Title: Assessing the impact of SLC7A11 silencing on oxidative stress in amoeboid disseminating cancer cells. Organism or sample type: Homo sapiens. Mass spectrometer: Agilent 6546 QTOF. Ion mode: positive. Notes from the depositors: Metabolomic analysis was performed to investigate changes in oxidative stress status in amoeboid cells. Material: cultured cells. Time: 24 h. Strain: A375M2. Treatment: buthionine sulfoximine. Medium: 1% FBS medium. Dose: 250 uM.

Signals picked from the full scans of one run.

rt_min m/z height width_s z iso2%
0.15 487.358 6.7e4 12 - -
0.17 443.332 6.8e4 12 1 -
0.18 553.373 3.6e4 6 - -
0.23 1083.833 1.8e5 10 - -
0.23 1083.961 8.4e4 10 - -
0.23 1085.962 3.3e4 9 - -
0.28 576.463 4.3e5 4 1 9
0.28 604.493 2.1e5 4 1 11
0.28 589.457 5.3e4 4 - -
0.28 516.413 2.9e4 4 - -
0.30 453.316 2.9e4 4 - -
0.33 198.939 5.8e4 6 1 -
0.33 140.916 3.2e4 6 - -
0.33 344.874 2.8e4 5 - -
0.35 110.008 2.6e4 10 1 17
0.37 339.371 3.4e4 8 1 -
0.42 126.127 1.4e5 9 1 -
0.42 160.180 8.7e4 10 1 -
0.42 143.153 4.7e4 10 1 -
0.47 298.869 3.6e4 11 - -
0.50 236.899 3.9e4 14 - -
0.55 214.917 1.8e5 29 - -
0.57 428.827 2.6e4 16 - -
0.68 246.933 3.2e4 16 - -
0.70 398.873 3.3e4 18 - -
0.78 376.892 9.9e4 39 - -
0.80 552.855 7.4e4 32 - -
0.80 352.933 5.3e4 32 - -
0.82 728.818 2.6e4 27 1 9
0.83 374.906 4.4e4 15 - -
0.87 176.970 3.5e5 42 - -
0.88 566.843 7.9e4 52 - -
0.90 158.968 2.7e4 52 - -
0.93 158.960 3.2e5 51 - -
0.93 140.949 4.4e4 50 - -
0.95 198.952 1.3e5 61 1 -
0.97 374.915 4.2e4 34 - -
0.97 550.873 2.8e4 43 - -
1.00 922.005 2.9e4 92 - -
1.08 390.880 1.4e5 114 - -
1.28 121.050 5.4e4 124 - -
1.30 588.824 2.6e4 95 - -
1.48 220.934 3.7e4 113 - -
1.60 412.861 4.1e4 106 - -
1.63 196.907 1.4e5 138 - -
2.02 218.939 4.0e4 108 - -
2.38 118.920 9.3e4 138 - -
2.45 116.941 3.2e4 112 - -
2.49 428.828 3.4e4 82 - -
2.54 102.925 4.0e4 137 - -
2.57 236.899 4.1e4 73 - -
2.72 146.165 6.0e4 13 1 -
2.75 374.903 4.9e4 10 1 -
2.79 180.929 1.1e5 13 1 15
2.79 396.873 2.6e4 11 1 -
2.80 239.966 7.6e4 13 1 16
2.82 198.940 1.5e5 13 1 19
2.82 102.942 4.7e4 13 - -
2.84 110.958 5.2e4 11 - -
2.87 182.962 6.2e4 10 - -
2.87 266.914 5.8e4 11 - -
2.87 100.963 2.7e4 13 - -
2.89 110.008 8.5e4 11 1 14
2.90 282.892 2.6e4 7 1 20
2.95 129.138 3.0e5 5 1 -
2.95 112.112 2.1e5 6 1 -
2.95 203.222 1.3e5 5 1 -
2.99 158.963 3.4e4 5 - -
2.99 264.898 3.4e4 6 - -
3.00 226.951 1.5e5 6 1 2
3.00 286.880 5.0e4 5 - -
3.00 430.912 5.0e4 6 1 -
3.00 702.861 4.2e4 5 1 -
3.00 354.867 4.1e4 5 - -
3.00 838.835 4.1e4 5 1 7
3.00 770.848 4.0e4 5 1 -
3.00 362.925 3.9e4 6 - -
3.00 490.841 3.9e4 5 - -
3.00 422.854 3.6e4 5 - -
3.00 566.886 3.6e4 5 - -
3.00 498.899 3.6e4 5 - -
3.00 634.873 3.3e4 5 1 -
3.00 694.803 3.2e4 4 - -
3.00 242.924 2.9e4 6 - -
3.00 762.789 2.9e4 4 - -
3.00 626.815 2.8e4 4 - -
3.00 558.828 2.7e4 5 - -
3.00 830.776 2.5e4 4 - -
3.04 254.898 4.8e4 3 - -
3.04 322.885 4.3e4 3 - -
3.05 164.929 8.5e4 5 - -
3.05 186.911 8.2e4 5 - -
3.22 184.073 5.1e5 11 1 1
3.22 191.039 5.0e4 5 1 -
3.24 124.999 2.3e5 11 - -
3.24 166.062 8.8e4 11 - -
3.25 258.109 1.9e6 9 1 2
3.25 537.193 1.6e5 4 1 5
3.25 515.211 8.2e4 4 1 5
3.27 104.107 6.3e5 9 1 -
3.27 280.091 3.3e5 6 1 2
3.27 221.018 1.6e5 7 1 2
3.27 296.065 3.2e4 7 1 8
3.32 192.024 5.4e4 5 1 -
3.32 203.052 5.1e4 8 1 2
3.32 405.022 3.3e4 5 - -
3.34 214.006 1.2e5 6 1 4
3.35 118.086 1.3e5 5 1 -
3.39 164.929 5.3e4 20 - -
3.42 137.070 8.1e5 6 1 1
3.42 162.112 5.9e5 7 1 1
3.42 103.038 9.6e4 6 1 2
3.42 102.091 7.0e4 6 1 -
3.50 332.094 3.9e4 7 1 5
3.50 354.076 3.4e4 6 1 -
3.52 258.109 2.0e5 6 1 2
3.52 124.999 3.8e4 6 - -
3.54 630.068 2.6e4 5 1 -
3.60 122.071 1.3e5 6 1 -
3.60 144.047 4.7e4 6 1 -
3.62 132.076 4.9e5 7 1 1
3.64 573.946 3.1e4 8 1 -
3.64 114.066 3.1e4 10 - -
3.65 508.001 3.1e5 7 1 3
3.65 529.983 2.7e5 7 1 3
3.65 551.965 9.8e4 7 1 5
3.65 545.949 4.7e4 9 1 -
3.65 1036.975 2.6e4 5 1 -
3.67 146.117 3.3e4 5 - -
3.69 136.061 1.4e5 6 - -
3.69 428.035 9.7e4 5 1 -
3.69 112.050 5.9e4 5 - -
3.70 664.114 1.8e5 4 1 6
3.70 123.055 6.3e4 5 1 -
3.70 348.069 4.8e4 5 1 -
3.70 686.095 4.7e4 5 1 6
3.70 450.017 3.8e4 5 1 -
3.70 564.048 3.2e4 5 1 -
3.70 542.067 3.1e4 4 1 -
3.70 369.248 2.7e4 5 1 -
3.72 396.260 1.0e6 5 1 4
3.72 271.212 4.6e5 5 1 2
3.72 197.128 2.4e5 6 1 2
3.72 254.185 1.6e5 5 1 -
3.72 328.270 1.2e5 6 1 -
3.72 272.160 5.1e4 5 1 -
3.72 112.112 4.5e4 6 1 -
3.72 155.081 3.9e4 6 1 -
3.72 200.139 3.9e4 5 1 -
3.72 129.138 3.4e4 6 - -
3.72 183.112 3.3e4 5 1 -
3.74 453.317 1.2e5 5 1 5
3.74 484.275 5.1e4 5 1 -
3.74 340.269 5.1e4 5 1 -
3.80 220.934 4.0e4 208 - -
3.89 397.262 3.3e4 6 - -
3.92 242.916 2.6e4 50 - -
3.95 204.122 7.4e4 8 1 -
4.00 121.050 2.8e4 50 - -
4.14 236.899 4.1e4 248 - -
4.60 412.861 3.2e4 247 1 -
4.62 118.086 5.3e4 4 1 -
4.67 198.037 4.3e4 5 1 -
4.69 204.122 4.2e4 8 1 -
4.69 123.055 3.3e4 7 1 -
4.72 272.160 2.0e5 9 1 2
4.72 209.128 1.1e5 9 1 -
4.75 396.259 4.8e4 24 1 -
4.84 133.031 4.4e4 12 1 -
4.84 330.928 4.2e4 12 - -
4.84 104.052 2.5e4 14 - -
4.85 110.975 2.6e4 11 - -
5.12 123.055 4.0e4 25 - -
5.19 118.920 7.3e4 249 - -
5.24 390.881 6.7e4 231 - -
5.35 102.925 3.1e4 232 - -
5.37 295.032 3.0e4 18 1 -
5.40 251.069 5.2e4 18 1 -
5.42 273.050 5.9e4 18 1 7
5.42 289.016 4.9e4 19 1 -
5.74 396.259 4.2e4 25 1 -
5.75 283.212 2.6e4 92 - -
5.82 155.081 4.4e5 20 1 -
5.84 223.068 7.8e4 19 1 2
5.84 113.071 4.9e4 21 1 -
5.85 126.055 1.6e5 21 1 -
5.85 201.086 5.0e4 20 1 -
6.05 116.941 2.9e4 195 - -
6.15 214.917 1.7e5 243 - -
6.15 196.907 1.2e5 242 - -
6.15 428.828 3.1e4 226 - -
6.30 198.952 5.9e4 227 1 -
6.34 273.050 2.6e4 15 1 -
6.50 171.112 5.2e4 26 - -
6.50 272.160 3.5e4 16 1 -
6.57 246.934 3.7e4 135 - -
6.57 376.892 3.4e4 134 - -
6.60 218.939 4.1e4 211 - -
6.99 253.079 3.8e4 31 - -
7.05 198.940 3.5e4 192 1 -
7.10 185.091 1.2e5 30 1 1
7.12 152.070 8.3e4 39 - -
7.12 170.081 3.0e4 33 - -
7.12 231.097 2.9e4 22 - -
7.15 134.060 3.5e4 33 - -
7.57 271.212 5.7e4 16 1 -
7.75 176.971 9.2e4 196 - -
7.82 158.960 9.2e4 235 - -
7.90 136.061 5.4e4 11 1 -
7.92 209.091 1.3e6 5 1 1
7.92 255.097 1.2e6 5 1 -
7.92 272.123 1.1e6 5 1 2
7.92 281.124 6.9e5 5 1 2
7.92 300.166 5.2e5 6 1 2
7.92 465.317 4.9e5 5 1 5
7.92 226.118 4.5e5 5 1 -
7.92 130.049 3.8e5 5 1 -
7.92 126.055 3.3e5 11 1 -
7.92 136.075 3.2e5 5 1 -
7.92 223.110 3.0e5 5 1 4
7.92 235.118 2.8e5 5 1 2
7.92 102.055 2.5e5 5 1 -
7.92 339.202 1.9e5 6 1 3
7.92 283.212 1.9e5 5 1 3
7.92 132.101 1.9e5 6 1 7
7.92 123.044 1.8e5 5 1 -
7.92 156.065 1.8e5 5 1 -
7.92 122.063 1.3e5 5 1 6
7.92 169.097 1.1e5 6 1 -
7.92 165.054 1.0e5 5 1 -
7.92 119.049 8.9e4 5 1 -
7.92 110.060 7.4e4 10 1 -
7.92 182.080 7.3e4 5 1 -
7.92 344.058 6.9e4 6 1 -
7.92 348.121 6.9e4 5 1 -
7.92 295.139 6.3e4 5 1 -
7.92 150.021 5.4e4 5 - -
7.92 202.179 5.2e4 4 1 -
7.92 143.081 5.1e4 10 1 -
7.92 104.016 4.7e4 5 - -
7.92 147.044 4.6e4 5 1 -
7.92 565.220 4.4e4 5 1 -
7.92 109.063 4.1e4 5 - -
7.92 664.114 3.9e4 4 1 -
7.92 322.076 3.6e4 5 - -
7.92 152.070 3.1e4 6 1 -
7.92 241.154 3.1e4 5 - -
7.92 156.075 3.0e4 5 - -
7.92 252.170 2.9e4 5 - -
7.92 304.149 2.8e4 6 1 -
7.92 110.071 2.8e4 6 - -
7.94 294.105 1.0e6 6 1 2
7.94 453.317 7.7e5 5 1 4
7.94 254.185 9.5e4 8 - -
7.94 524.191 9.3e4 6 1 8
7.94 486.033 3.3e4 6 - -
7.95 155.081 4.8e4 9 - -
7.97 396.260 1.2e6 6 1 4
7.97 197.128 2.3e5 7 1 -
7.97 165.031 2.2e5 5 1 -
7.97 299.120 1.1e5 5 1 -
7.97 204.039 1.0e5 5 1 -
7.97 109.004 8.6e4 4 - -
7.97 211.107 7.4e4 7 1 -
7.97 182.057 5.9e4 5 - -
7.97 257.111 5.7e4 7 1 -
7.97 277.139 3.9e4 5 - -
7.97 485.356 3.1e4 4 1 -
7.97 200.139 3.0e4 5 - -
7.99 199.107 1.6e6 5 1 1
7.99 267.094 6.9e5 5 1 2
7.99 245.112 5.5e5 5 1 -
7.99 100.075 3.0e5 5 1 -
7.99 183.112 6.4e4 7 1 -
7.99 289.076 4.1e4 5 - -
7.99 218.138 4.0e4 5 - -
7.99 279.094 3.6e4 5 1 -
7.99 157.097 3.4e4 5 - -
7.99 295.125 2.9e4 4 - -
8.00 181.097 7.2e5 6 1 1
8.00 201.068 1.7e5 9 1 6
8.00 171.112 1.7e5 5 1 -
8.00 158.026 1.0e5 9 1 5
8.00 128.070 5.6e4 9 1 -
8.00 184.042 5.4e4 5 1 5
8.00 459.022 5.2e4 5 1 -
8.02 227.102 6.1e5 6 1 1
8.02 247.074 2.8e5 9 1 5
8.02 198.952 5.9e4 147 - -
8.02 202.052 4.8e4 9 1 -
8.04 195.112 2.4e6 5 1 1
8.04 263.099 2.0e6 5 1 2
8.04 241.117 7.3e5 4 1 2
8.04 273.107 3.6e5 5 1 2
8.04 503.210 7.8e4 4 1 -
8.04 487.017 4.5e4 6 1 -
8.04 167.081 3.0e4 6 - -
8.05 408.259 4.6e5 5 1 3
8.05 330.129 3.0e4 5 - -
8.05 240.170 2.6e4 4 - -
8.07 253.115 5.7e4 4 1 -
8.09 230.047 2.7e5 10 1 -
8.09 212.037 4.8e4 10 1 -
8.09 113.005 3.8e4 5 - -
8.09 269.056 3.7e4 8 1 -
8.10 235.074 3.1e4 4 - -
8.12 396.259 1.9e6 6 1 3
8.12 397.207 1.4e5 5 1 -
8.12 325.186 7.8e4 6 1 -
8.12 379.233 5.1e4 6 1 -
8.12 209.127 4.7e4 5 1 -
8.12 419.189 3.0e4 5 - -
8.14 295.089 4.1e5 5 1 2
8.14 485.357 2.2e5 4 1 6
8.14 209.101 3.6e4 7 - -
8.14 345.237 3.0e4 5 1 -
8.15 295.125 9.6e4 4 1 -
8.15 200.091 4.8e4 4 - -
8.15 273.143 4.7e4 4 1 -
8.15 227.137 2.8e4 4 - -
8.17 578.364 7.2e5 5 1 6
8.17 302.195 9.7e4 5 1 -
8.17 254.185 4.1e4 6 1 -
8.19 468.280 2.8e4 4 1 -
8.19 246.934 2.5e4 68 - -
8.20 118.920 7.1e4 65 - -
8.20 176.971 7.0e4 65 - -
8.20 264.144 2.8e4 4 - -
8.24 313.222 3.8e4 4 1 -
8.24 102.925 2.6e4 64 - -
8.26 257.056 9.4e5 6 1 6
8.26 235.074 1.0e5 6 1 5
8.26 491.122 8.6e4 4 1 10
8.26 190.016 8.0e4 6 1 6
8.26 218.054 4.4e4 5 - -
8.26 110.023 3.9e4 6 1 -
8.26 273.029 3.2e4 6 1 13
8.27 103.955 7.6e4 5 1 45
8.29 217.104 2.3e5 4 1 -
8.31 453.317 2.1e5 6 1 5
8.32 195.112 9.3e5 6 1 1
8.32 241.117 3.2e5 6 1 2
8.32 263.099 2.2e5 4 1 -
8.32 346.221 6.4e4 5 1 -
8.32 198.073 4.1e4 5 1 -
8.36 120.080 4.9e6 5 1 -
8.36 103.054 1.3e6 5 1 1
8.36 107.049 2.9e5 5 1 -
8.36 166.086 2.4e5 4 1 -
8.36 105.044 1.8e5 5 1 -
8.36 131.049 1.3e5 4 1 -
8.36 485.357 6.9e4 5 1 7
8.36 119.072 5.2e4 5 - -
8.36 102.046 4.6e4 4 - -
8.36 105.069 4.2e4 6 - -
8.36 379.995 3.7e4 4 1 -
8.36 149.059 3.7e4 5 - -
8.36 121.091 3.4e4 5 - -
8.36 118.065 3.3e4 5 - -
8.36 121.064 3.0e4 5 - -
8.39 220.117 2.4e5 5 1 -
8.41 242.099 2.0e6 4 1 2
8.41 461.209 2.0e5 4 1 5
8.41 202.107 7.5e4 6 1 -
8.41 184.096 5.1e4 4 1 -
8.41 258.064 5.0e4 5 1 -
8.41 434.027 4.6e4 5 1 -
8.41 264.081 4.0e4 4 1 -
8.41 768.533 3.3e4 5 1 -
8.42 465.317 4.5e5 5 1 4
8.42 477.317 9.4e4 5 1 6
8.42 384.771 8.7e4 7 2 -
8.42 252.170 3.5e4 5 1 -
8.44 102.091 5.0e4 5 - -
8.46 302.195 2.6e5 4 1 3
8.46 441.331 4.0e4 4 1 -
8.47 201.068 5.3e4 11 - -
8.49 360.200 3.3e4 5 1 -
8.52 295.128 5.9e4 6 1 -
8.56 433.138 8.5e5 6 1 6
8.56 455.119 1.6e5 6 1 7
8.56 304.095 9.4e4 11 1 6
8.56 358.105 5.6e4 5 1 7
8.56 287.068 3.2e4 5 1 -
8.57 269.056 3.3e4 5 1 -
8.59 585.372 5.5e4 6 1 9
8.59 258.169 5.3e4 5 1 -
8.61 384.771 8.6e4 6 2 -
8.61 346.221 7.9e4 5 1 -
8.64 261.130 4.6e5 5 1 2
8.67 196.907 1.1e5 67 - -
8.67 136.061 5.8e4 5 1 -
8.69 298.096 4.0e4 5 1 -
8.69 362.758 3.8e4 6 2 -
8.71 390.881 4.8e4 67 - -
8.74 302.195 3.3e4 5 1 -
8.76 275.109 3.9e4 5 1 -
8.77 526.359 3.7e4 13 2 -
8.81 585.372 1.1e5 5 1 9
8.81 360.200 6.9e4 5 1 -
